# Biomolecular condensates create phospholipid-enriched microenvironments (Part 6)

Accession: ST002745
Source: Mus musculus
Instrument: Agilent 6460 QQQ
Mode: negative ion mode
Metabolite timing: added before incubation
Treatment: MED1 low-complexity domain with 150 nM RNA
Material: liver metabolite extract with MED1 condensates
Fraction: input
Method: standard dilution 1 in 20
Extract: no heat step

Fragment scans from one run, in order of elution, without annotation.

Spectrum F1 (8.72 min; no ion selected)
strong (>30%): 255.2000

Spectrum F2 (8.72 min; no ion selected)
strong (>30%): 255.2000

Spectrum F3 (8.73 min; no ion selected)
strong (>30%): 255.2000

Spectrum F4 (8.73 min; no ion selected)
strong (>30%): 255.2000

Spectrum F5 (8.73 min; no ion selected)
strong (>30%): 288.2900

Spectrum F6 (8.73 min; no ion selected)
strong (>30%): 241.2000

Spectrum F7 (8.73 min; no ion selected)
strong (>30%): 241.0000

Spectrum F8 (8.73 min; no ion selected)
strong (>30%): 255.2000

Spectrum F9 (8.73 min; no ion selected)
strong (>30%): 255.2000

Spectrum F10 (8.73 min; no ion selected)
strong (>30%): 255.2000

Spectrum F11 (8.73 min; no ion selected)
strong (>30%): 255.2000

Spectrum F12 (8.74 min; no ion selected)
strong (>30%): 288.2900

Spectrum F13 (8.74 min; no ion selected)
strong (>30%): 241.2000

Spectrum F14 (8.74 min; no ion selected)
strong (>30%): 241.0000

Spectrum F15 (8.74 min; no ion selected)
strong (>30%): 255.2000

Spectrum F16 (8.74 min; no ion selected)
strong (>30%): 255.2000

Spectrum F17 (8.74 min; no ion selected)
strong (>30%): 255.2000

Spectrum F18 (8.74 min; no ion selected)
strong (>30%): 255.2000

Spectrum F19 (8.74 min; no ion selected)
strong (>30%): 288.2900

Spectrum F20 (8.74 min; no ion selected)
strong (>30%): 241.2000

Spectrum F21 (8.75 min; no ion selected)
strong (>30%): 241.0000

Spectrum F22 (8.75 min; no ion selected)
strong (>30%): 255.2000

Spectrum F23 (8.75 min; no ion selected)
strong (>30%): 255.2000

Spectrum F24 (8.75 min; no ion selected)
strong (>30%): 255.2000

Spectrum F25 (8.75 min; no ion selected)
strong (>30%): 255.2000

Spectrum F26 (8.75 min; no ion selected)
strong (>30%): 288.2900

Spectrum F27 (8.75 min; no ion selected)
strong (>30%): 241.2000

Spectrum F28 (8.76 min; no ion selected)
strong (>30%): 241.0000

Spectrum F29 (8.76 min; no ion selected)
strong (>30%): 255.2000

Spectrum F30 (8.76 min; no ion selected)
strong (>30%): 255.2000

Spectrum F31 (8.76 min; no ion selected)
strong (>30%): 255.2000

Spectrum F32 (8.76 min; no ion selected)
strong (>30%): 255.2000

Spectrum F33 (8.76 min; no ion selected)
strong (>30%): 288.2900

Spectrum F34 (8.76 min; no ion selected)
strong (>30%): 241.2000

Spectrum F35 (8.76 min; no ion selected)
strong (>30%): 241.0000

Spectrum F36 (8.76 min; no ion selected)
strong (>30%): 255.2000

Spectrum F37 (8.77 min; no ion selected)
strong (>30%): 255.2000

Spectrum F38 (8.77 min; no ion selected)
strong (>30%): 255.2000

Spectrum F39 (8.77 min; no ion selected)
strong (>30%): 255.2000

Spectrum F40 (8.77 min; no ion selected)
strong (>30%): 288.2900

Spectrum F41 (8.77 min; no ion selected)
strong (>30%): 241.2000

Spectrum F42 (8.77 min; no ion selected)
strong (>30%): 241.0000

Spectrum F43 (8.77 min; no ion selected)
strong (>30%): 255.2000

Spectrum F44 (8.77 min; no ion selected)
strong (>30%): 255.2000

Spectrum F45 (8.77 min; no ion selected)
strong (>30%): 255.2000

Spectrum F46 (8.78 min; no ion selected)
strong (>30%): 255.2000

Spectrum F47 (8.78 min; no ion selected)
strong (>30%): 288.2900

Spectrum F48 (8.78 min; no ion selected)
strong (>30%): 241.2000

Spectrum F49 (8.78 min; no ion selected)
strong (>30%): 241.0000

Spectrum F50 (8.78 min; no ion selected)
strong (>30%): 255.2000

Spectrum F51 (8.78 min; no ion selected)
strong (>30%): 255.2000

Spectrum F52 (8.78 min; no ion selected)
strong (>30%): 255.2000

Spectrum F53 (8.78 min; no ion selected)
strong (>30%): 255.2000

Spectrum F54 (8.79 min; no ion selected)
strong (>30%): 288.2900

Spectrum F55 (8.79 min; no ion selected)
strong (>30%): 241.2000

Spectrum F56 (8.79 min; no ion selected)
strong (>30%): 241.0000

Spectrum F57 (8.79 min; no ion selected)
strong (>30%): 255.2000

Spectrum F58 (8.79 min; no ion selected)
strong (>30%): 255.2000

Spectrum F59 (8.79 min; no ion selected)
strong (>30%): 255.2000

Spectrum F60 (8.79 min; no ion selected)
strong (>30%): 255.2000
